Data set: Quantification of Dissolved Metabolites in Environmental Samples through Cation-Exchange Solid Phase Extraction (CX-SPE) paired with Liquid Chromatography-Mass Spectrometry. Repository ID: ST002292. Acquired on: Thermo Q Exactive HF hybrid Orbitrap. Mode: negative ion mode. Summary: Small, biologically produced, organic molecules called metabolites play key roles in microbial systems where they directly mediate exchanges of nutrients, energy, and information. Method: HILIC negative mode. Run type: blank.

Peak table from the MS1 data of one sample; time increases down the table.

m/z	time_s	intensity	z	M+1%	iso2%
141.030	638	3.7e4	-	-	-
95.028	639	3.7e4	-	-	-
61.116	640	1.6e5	-	-	-
174.961	641	9.3e4	-	-	-
288.059	641	3.8e4	-	-	-
61.998	642	8.2e4	-	-	-
206.163	642	6.0e4	-	-	-
110.071	642	3.5e4	-	-	-
61.115	643	1.2e5	-	-	-
250.948	644	5.3e4	-	-	-
311.903	644	3.5e4	-	-	-
125.899	645	8.7e4	-	-	-
61.036	645	7.0e4	-	-	-
281.249	645	6.1e4	-	-	-
158.016	645	3.8e4	-	-	-
194.906	646	2.7e5	-	-	-
84.044	646	3.5e4	-	-	-
560.876	647	8.6e4	-	-	-
136.991	647	4.7e4	-	-	-
215.056	647	4.6e4	-	-	-
121.059	647	3.6e4	-	-	-
124.051	648	2.4e5	-	-	-
94.029	648	1.3e5	-	-	-
69.008	648	9.7e4	-	-	-
107.037	648	5.4e4	-	-	-
126.030	648	4.5e4	-	-	-
94.040	648	4.3e4	-	-	-
141.030	648	4.0e4	-	-	-
125.071	650	3.5e4	-	-	-
212.018	651	8.3e4	-	-	-
61.027	652	7.8e4	-	-	-
215.093	653	7.2e4	-	-	-
155.035	653	5.3e4	-	-	-
137.046	653	3.8e4	-	-	-
138.940	653	3.7e4	-	-	-
125.899	653	7.9e4	-	-	-
122.071	653	4.9e4	-	-	-
216.922	653	4.7e4	-	-	-
257.240	653	3.6e4	-	-	-
310.903	654	1.5e5	-	-	-
138.019	654	1.4e5	-	-	-
227.050	654	5.5e4	-	-	-
136.948	654	3.6e4	-	-	-
122.024	654	3.5e4	-	-	-
61.017	655	2.8e5	-	-	-
212.236	655	4.8e4	-	-	-
95.028	655	3.6e4	-	-	-
267.073	656	7.7e4	-	-	-
300.905	656	4.7e4	-	-	-
167.053	657	6.0e4	-	-	-
138.066	658	1.7e5	-	-	-
224.094	658	5.0e4	-	-	-
61.017	659	1.5e5	-	-	-
71.013	659	1.5e5	-	-	-
94.924	659	5.0e4	-	-	-
215.082	660	3.6e4	-	-	-
136.936	661	7.7e4	-	-	-
211.074	661	6.5e4	-	-	-
257.116	661	5.8e4	-	-	-
158.035	661	5.4e4	-	-	-
252.100	661	4.2e4	-	-	-
223.074	661	3.8e4	-	-	-
117.020	661	3.6e4	-	-	-
139.006	662	1.8e5	-	-	-
61.998	662	7.3e4	-	-	-
256.915	662	3.7e4	-	-	-
134.972	663	7.5e4	-	-	-
139.937	663	6.6e4	-	-	-
109.941	663	6.5e4	-	-	-
272.884	663	4.4e4	-	-	-
115.014	663	3.7e4	-	-	-
207.050	663	3.6e4	-	-	-
199.062	664	4.9e4	-	-	-
131.043	664	4.3e4	-	-	-
242.105	664	3.6e4	-	-	-
156.944	665	1.7e5	-	-	-
135.019	665	4.0e4	-	-	-
176.057	665	3.5e4	-	-	-
310.878	666	3.5e4	-	-	-
96.984	668	2.5e5	-	-	-
292.892	668	1.5e5	-	-	-
258.922	668	4.3e4	-	-	-
61.001	669	2.8e5	-	-	-
78.966	669	2.7e5	-	-	-
155.946	669	2.4e5	-	-	-
61.115	669	1.1e5	-	-	-
227.047	669	4.4e4	-	-	-
140.985	669	4.1e4	-	-	-
313.932	672	8.9e4	-	-	-
162.030	672	4.0e4	-	-	-
195.906	672	3.6e4	-	-	-
233.924	674	1.7e5	-	-	-
234.933	674	7.0e4	-	-	-
61.027	674	5.5e4	-	-	-
217.072	674	4.0e4	-	-	-
194.940	675	1.5e5	-	-	-
311.902	676	5.2e4	-	-	-
164.035	676	4.2e4	-	-	-
322.887	677	6.0e4	-	-	-
227.050	677	5.4e4	-	-	-
